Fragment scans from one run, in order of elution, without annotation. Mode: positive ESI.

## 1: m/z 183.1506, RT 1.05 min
strong (>30%): 179.991 174.985 165.085 164.975 158.956 156.975 152.955 151.990 142.985 142.034 138.964 137.949 136.946 134.945 133.978 130.966 124.972 121.941 120.954 117.077 116.965 115.968 106.964 100.940 97.964 88.954
medium (5-30%): 176.893 116.935

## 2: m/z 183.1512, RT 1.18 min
strong (>30%): 155.958 142.981 134.946 133.979 124.974 115.967 106.961 104.959 97.958
medium (5-30%): 177.982 170.945 156.962 154.991 143.982 140.974 140.955 138.967 136.945 135.954 134.103 134.020 129.885 122.966 120.952 117.935 116.946 108.047 97.995

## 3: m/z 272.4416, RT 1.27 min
strong (>30%): 270.919 251.092 244.272 242.918 239.933 238.008 236.951 234.953 231.917 230.927 227.078 226.123 224.970 222.940 221.928 218.957 212.911 206.900 205.044 195.915 194.903 186.963 185.896 172.127 168.922 153.970 129.099 85.895

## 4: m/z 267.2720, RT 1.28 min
strong (>30%): 252.955 248.947 236.945 234.948 232.083 230.927 207.873 198.924 194.908 183.919 179.069 178.894 174.891 172.955 169.919 162.925 146.998 135.940 134.942 115.084
medium (5-30%): 254.955 212.948

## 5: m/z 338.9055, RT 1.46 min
strong (>30%): 333.206 331.382 331.212 323.225 320.876 315.197 313.202 308.908 305.899 303.105 300.882 296.890 290.892 286.944 273.329 272.895 271.147 269.907 261.060 258.905 252.901 242.922 209.054 197.133 196.071 192.130 137.135 110.072

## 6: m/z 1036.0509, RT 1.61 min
strong (>30%): 945.986 943.994 766.155 241.296 115.037
medium (5-30%): 1003.622 945.841 945.003 944.080 939.301 924.601 916.099 860.181 209.082
weak (<5%): 247.725

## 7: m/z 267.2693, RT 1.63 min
strong (>30%): 248.966 234.948 230.930 228.928 226.937 218.956 217.937 216.939 208.918 204.048 199.919 192.944 182.785 170.963 162.927 152.954 134.938 125.101 120.081 108.884
medium (5-30%): 226.994 210.921 204.071 203.921 182.965

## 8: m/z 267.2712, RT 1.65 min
strong (>30%): 252.948 248.968 244.943 239.936 236.949 234.948 228.913 228.891 220.942 218.947 214.923 212.936 212.907 203.918 198.953 198.917 195.083 194.950 194.905 185.942 182.941 170.968 152.951
medium (5-30%): 244.909 238.939 200.946 134.942 101.880

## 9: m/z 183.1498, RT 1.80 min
strong (>30%): 176.972 172.973 170.961 158.963 156.988 155.988 146.966 145.957 142.981 138.966 136.972 134.974 133.976 125.068 124.969 116.003 115.971 106.964 98.954 97.959 88.953
medium (5-30%): 152.956 143.984 135.947 120.950 97.993 82.114 73.976

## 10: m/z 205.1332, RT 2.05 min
strong (>30%): 196.938 182.992 174.989 172.966 156.982 142.989 139.009 136.946 120.950 97.991
medium (5-30%): 183.941 183.019 176.967 166.958 166.922 156.886 152.950 151.929 148.945 146.959 138.988 138.960 120.978 104.960

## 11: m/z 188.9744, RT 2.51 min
strong (>30%): 176.064 174.975 170.056 168.925 167.035 160.991 158.999 158.981 156.961 155.068 154.996 152.953 149.006 141.975 140.965 136.956 134.940 131.000 122.960 122.944 119.891 116.961 100.930 97.991
medium (5-30%): 170.981

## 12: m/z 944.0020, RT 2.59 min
strong (>30%): 943.990
medium (5-30%): 930.678 865.878 681.728 654.787 614.645
weak (<5%): 131.925

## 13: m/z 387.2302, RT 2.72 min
strong (>30%): 378.140 350.176 350.144 346.889 337.215 332.136 321.389 317.866 313.184 288.199 285.117 277.108 271.173 256.912 255.108 233.109 228.128 221.135 206.191 175.123 162.103 158.092 149.040 138.063 130.998 130.106 129.100 110.073

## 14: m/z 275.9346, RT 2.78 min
strong (>30%): 274.272 252.955 234.953 232.923 222.940 216.939 216.138 215.116 198.928 185.165 183.911 183.054 163.100 162.098 140.111 129.103 115.063 101.108 70.059
medium (5-30%): 257.959 243.920 234.142 217.081 212.919 212.145 184.105 183.016 130.105

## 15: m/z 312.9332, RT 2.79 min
strong (>30%): 308.919 294.914 279.164 276.906 245.093 213.030 192.911 156.889 129.104 115.084
medium (5-30%): 297.923 295.196 278.905 259.908 255.820 254.873 243.927 242.135 235.951 228.907 221.277 196.079 172.945 171.968 143.081 141.050 120.079 112.099

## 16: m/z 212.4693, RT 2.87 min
strong (>30%): 195.940 194.953 170.963 160.054 152.951 133.978 129.140 124.972 115.970 110.071 106.962 97.958
medium (5-30%): 192.984 190.928 186.089 185.964 182.933 158.939 154.957 147.967 143.882 143.863 135.829 132.892 131.000 130.921 120.957 103.960

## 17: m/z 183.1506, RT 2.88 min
strong (>30%): 175.969 174.983 172.966 156.973 154.949 145.953 143.989 142.986 138.969 135.943 134.982 134.945 133.979 126.964 124.974 120.954 118.933 106.961 97.957 88.952
medium (5-30%): 170.971 96.081

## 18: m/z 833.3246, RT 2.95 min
strong (>30%): 745.287 674.235 574.165 211.147 204.080
medium (5-30%): 815.307 784.621 742.119 740.711 721.218 673.776 673.497 673.321 673.226 645.230 632.706 627.245 590.480 579.583 575.172 573.385 556.147 475.143 472.731 459.160 459.122 417.745 344.107

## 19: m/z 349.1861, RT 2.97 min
strong (>30%): 330.897 320.161 300.124 298.237 292.131 289.101 284.859 283.136 279.045 272.886 270.113 269.917 251.928 221.925 211.121 211.005 206.934 206.005 198.129 192.040 191.060 186.094 183.127 182.135 166.068 138.127 129.100 120.083

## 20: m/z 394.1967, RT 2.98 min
strong (>30%): 389.899 384.119 380.223 358.009 354.882 349.075 335.854 333.863 329.163 320.873 319.108 317.930 313.903 299.897 290.892 279.883 257.043 239.099 238.156 221.091 189.129 181.052 155.080 149.018 121.081 120.085 116.069 103.074

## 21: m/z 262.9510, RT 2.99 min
strong (>30%): 256.922 254.061 246.937 244.933 242.943 238.945 237.950 237.076 235.114 234.949 234.057 229.057 227.918 226.932 213.925 205.131 204.060 200.195 196.941 193.105 173.938 154.984 141.050 131.005 130.066 129.102 107.082 63.897

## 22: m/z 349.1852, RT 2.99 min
strong (>30%): 349.186 296.079 282.006 240.112 120.081
medium (5-30%): 346.904 325.033 322.928 285.293 271.020 269.911 268.952 264.918 255.152 248.891 239.105 231.121 230.931 230.100 227.125 220.110 154.991 149.023 134.943 122.986 120.101 119.952 97.859

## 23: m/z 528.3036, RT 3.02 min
strong (>30%): 455.548 428.838 411.035 408.366 369.147 357.854 303.136 302.132
medium (5-30%): 479.283 421.852 413.766 380.184 360.070 347.108 330.181 296.154 287.143 275.190 248.154 227.099 217.072 215.116 211.098 194.825 185.127 183.148 148.058 120.076

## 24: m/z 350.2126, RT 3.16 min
strong (>30%): 348.102 323.178 315.180 310.070 304.985 304.889 284.122 277.058 274.123 273.086 271.105 260.919 253.905 249.010 242.884 231.123 227.114 226.111 209.108 197.038 176.109 155.081 143.127 128.089 110.070
medium (5-30%): 261.015 146.095 141.040

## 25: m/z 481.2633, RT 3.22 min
strong (>30%): 481.263 397.872 273.142
medium (5-30%): 428.184 422.208 402.300 375.842 374.190 354.391 341.153 328.182 327.135 323.214 318.654 313.241 297.714 297.024 287.136 276.135 260.922 256.259 231.118 169.135 139.087 126.056 124.995 115.091 102.055

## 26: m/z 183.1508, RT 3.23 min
strong (>30%): 176.979 170.971 156.974 152.049 142.982 133.978 130.962 125.966 124.973 120.950 118.935 116.934 115.967 106.964 97.957 88.955
medium (5-30%): 174.986 157.997 138.964 134.941 122.973 113.990 113.962 107.010 104.966 101.948 97.989 95.975

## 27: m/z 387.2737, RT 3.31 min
strong (>30%): 366.188 357.156 355.849 354.883 336.931 329.885 309.906 290.086 268.943 260.916 231.118 220.051 205.128 198.137 107.049
medium (5-30%): 368.907 351.353 336.905 328.089 310.873 309.192 272.883 269.917 237.126 222.121 189.096 131.080 120.079

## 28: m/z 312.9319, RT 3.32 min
strong (>30%): 299.897 296.912 294.915 277.906 276.908 261.913 258.896 245.873 216.952 212.873 149.011 146.145 129.106 110.976 110.025
medium (5-30%): 311.203 295.915 270.156 246.897 238.991 214.921 213.094 213.030 211.063 210.982 176.928 157.029 146.016

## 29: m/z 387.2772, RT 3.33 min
strong (>30%): 374.382 365.925 342.948 336.956 331.180 330.373 325.209 318.900 316.845 283.347 274.919 266.880 263.919 247.190 239.927 217.195 205.134 205.042 204.933 183.108 182.063 177.103 159.044 156.080 145.075 145.010 140.081 130.064

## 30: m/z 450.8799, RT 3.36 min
strong (>30%): 436.338 425.718 423.185 406.283 402.847 397.380 396.247 373.186 366.161 360.830 354.870 354.072 350.712 326.919 306.895 304.183 272.919 230.245 227.096 226.150 211.121 197.156 185.157 175.112 161.102 143.120 111.108 65.071

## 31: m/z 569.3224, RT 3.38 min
strong (>30%): 567.247 509.314 495.490 488.321 475.810 458.819 458.789 437.198 435.968 420.717 414.227 406.251 393.204 390.830 386.939 374.078 356.900 339.073 320.695 307.142 248.091 247.312 221.093 179.146 178.118 173.005 169.096 166.055

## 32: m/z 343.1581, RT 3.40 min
strong (>30%): 343.153 313.120
medium (5-30%): 327.126 326.128 314.126 312.106 306.912 299.914 286.897 284.299 279.909 262.090 260.845 247.897 245.143 244.953 206.928 204.913 200.947 193.014 175.081 144.962 136.958 136.049 135.070 120.079 102.987 99.091

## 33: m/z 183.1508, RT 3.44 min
strong (>30%): 172.969 133.979 124.974 97.959
medium (5-30%): 174.983 163.962 159.996 156.962 145.060 143.982 143.074 142.984 141.987 139.993 138.957 138.951 137.982 134.940 128.982 122.966 120.952 116.932 116.003 115.967 113.967 98.966 97.993 89.951

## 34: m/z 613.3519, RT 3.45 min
strong (>30%): 608.072 593.809 586.219 581.763 580.277 564.323 551.792 545.280 521.746 519.681 489.315 466.163 457.324 452.840 451.841 449.831 445.803 421.329 386.896 379.847 364.393 360.890 353.825 269.160 187.064 169.093 131.050 102.061

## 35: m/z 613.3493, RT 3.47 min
strong (>30%): 604.915 572.232 512.226 500.260 494.821 458.299 442.776 437.190 436.994 433.703 430.875 430.346 429.992 429.847 428.891 426.883 403.685 389.902 348.257 316.091 313.188 275.068 244.132 242.190 214.087 185.164 158.963 88.935

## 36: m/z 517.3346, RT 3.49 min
strong (>30%): 287.196 286.190 215.116
medium (5-30%): 517.328 459.288 446.871 426.962 419.845 413.075 402.225 399.839 391.043 386.822 379.991 375.819 372.852 367.354 350.731 350.035 322.861 293.140 285.202 242.919 218.208 216.121 213.097 167.007 137.109

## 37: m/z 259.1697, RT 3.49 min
strong (>30%): 239.041 236.948 215.116 202.930 200.203 198.921 159.067 154.954 130.065
medium (5-30%): 244.227 241.965 235.937 234.946 226.829 222.181 218.927 210.985 206.840 197.114 188.050 184.943 162.007 151.924 134.057 123.112 120.044 98.009 66.011

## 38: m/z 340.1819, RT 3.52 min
strong (>30%): 329.871 329.199 319.940 317.887 316.106 312.868 304.936 299.897 294.367 289.091 288.003 265.929 254.879 242.919 241.946 234.896 232.972 222.907 218.908 214.921 202.928 160.077 156.140 149.057 144.080 141.100 141.076 140.955

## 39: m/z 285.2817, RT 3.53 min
strong (>30%): 278.942 252.987 246.993 244.936 242.903 236.905 234.948 219.132 201.907 201.091 200.927 198.930 193.979 193.000 183.900 182.090 165.024 161.052 151.114 139.131 138.124 114.971 111.091 111.001 103.954 103.076
medium (5-30%): 245.068 125.002

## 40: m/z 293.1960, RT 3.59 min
strong (>30%): 291.266 276.906 269.917 267.918 260.913 258.115 257.969 257.124 252.032 250.966 248.115 244.981 239.104 234.944 232.918 230.107 225.003 224.108 214.909 212.922 212.093 178.070 177.009 141.121 137.042 134.940 100.988 64.947

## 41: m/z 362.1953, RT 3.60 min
strong (>30%): 354.926 342.120 339.883 338.912 333.907 325.187 322.206 317.887 315.851 306.048 305.861 305.033 301.155 300.886 290.896 288.070 279.892 272.187 259.088 247.246 247.149 215.922 215.134 213.913 205.130 199.183 156.142 129.102

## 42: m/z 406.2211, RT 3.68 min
strong (>30%): 406.216 380.841 307.843 300.973 166.094 117.077
medium (5-30%): 403.298 403.207 366.146 351.375 341.238 334.864 334.733 333.827 328.377 327.865 308.951 294.207 276.860 250.098 243.126 239.124 226.096 198.987 171.078 163.070 133.084 131.071

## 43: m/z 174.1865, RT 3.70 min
strong (>30%): 158.971 158.097 157.966 156.969 155.959 152.958 141.036 140.960 139.956 138.950 136.936 134.936 133.979 131.974 123.070 122.947 120.954 115.970 104.909 98.974 97.958 52.966
medium (5-30%): 157.064 144.876 115.888

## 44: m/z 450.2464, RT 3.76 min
strong (>30%): 450.245
medium (5-30%): 439.043 430.872 426.219 425.841 419.845 416.854 414.858 414.341 410.351 395.116 389.361 380.849 379.720 376.830 374.941 374.891 373.221 372.192 348.908 346.923 341.889 337.259 328.002 199.186 176.027 166.086 133.089

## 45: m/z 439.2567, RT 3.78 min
strong (>30%): 437.190 425.234 409.115 399.242 399.151 394.875 391.326 376.197 373.913 369.147 368.399 368.078 364.948 342.867 341.855 340.896 340.845 323.018 301.912 247.049 223.151 133.081
medium (5-30%): 423.120 405.134 392.172 390.846 350.872 129.100

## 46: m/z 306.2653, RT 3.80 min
strong (>30%): 300.934 286.937 272.958 264.902 263.904 258.905 258.240 245.236 244.224 238.899 234.950 230.931 220.990 211.066 210.904 202.908 185.067 174.997 162.088 160.071 149.009 146.116 138.045 134.943 132.100 115.029
medium (5-30%): 205.013 201.209

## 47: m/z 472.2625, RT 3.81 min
strong (>30%): 472.259 469.243 457.337 446.228 443.836 424.242 414.880 412.230 409.416 397.892 396.849 395.171 386.884 377.255 366.877 305.131 272.889 265.057 213.128 203.135 201.121 192.114 192.040 155.098 148.145 145.080 142.051 131.121

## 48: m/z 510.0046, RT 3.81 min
strong (>30%): 507.291 490.839 490.706 477.256 467.822 464.297 462.242 447.805 443.798 438.197 435.985 429.815 422.854 421.203 405.886 396.948 395.199 392.885 374.355 365.153 338.678 302.136 297.199 281.275 264.116 260.929 130.053 120.081

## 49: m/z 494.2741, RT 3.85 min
strong (>30%): 491.760 490.755 488.299 480.255 430.384 430.282 429.819 425.201 420.844 414.916 407.049 381.819 371.835 366.908 363.335 360.879 360.120 348.909 338.883 250.941 241.946 200.110 199.180 189.091 183.148 167.017 166.114 87.017

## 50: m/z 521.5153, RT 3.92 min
strong (>30%): 492.294 479.919 467.190 452.489 446.850 430.900 410.718 398.226 396.485 395.484 390.146 374.879 346.927 340.826 340.144 339.979 336.887 312.960 301.138 295.145 270.195 262.145 199.147 185.165 184.076 182.154 120.064 104.108

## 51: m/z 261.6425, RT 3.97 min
strong (>30%): 259.110 254.951 248.938 244.930 239.111 236.905 233.018 230.922 223.133 215.934 215.221 208.928 205.138 203.932 200.202 199.998 198.956 196.921 186.043 177.060 162.933 162.007 160.026 158.909 156.170 156.133 152.951 124.982

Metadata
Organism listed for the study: Bryozoan and Tunicates
Mass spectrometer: maXis
Study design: Extracts of bryozoan and tunicate invertebrates from a reef were profiled by UPLC-MS/MS for molecular networking.
Preparation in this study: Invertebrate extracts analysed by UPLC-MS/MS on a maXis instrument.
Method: UPLC-MS/MS, maXis
Material: invertebrate extract (bryozoan or tunicate)
Project: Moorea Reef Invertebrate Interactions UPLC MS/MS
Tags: SILAC, Yeast
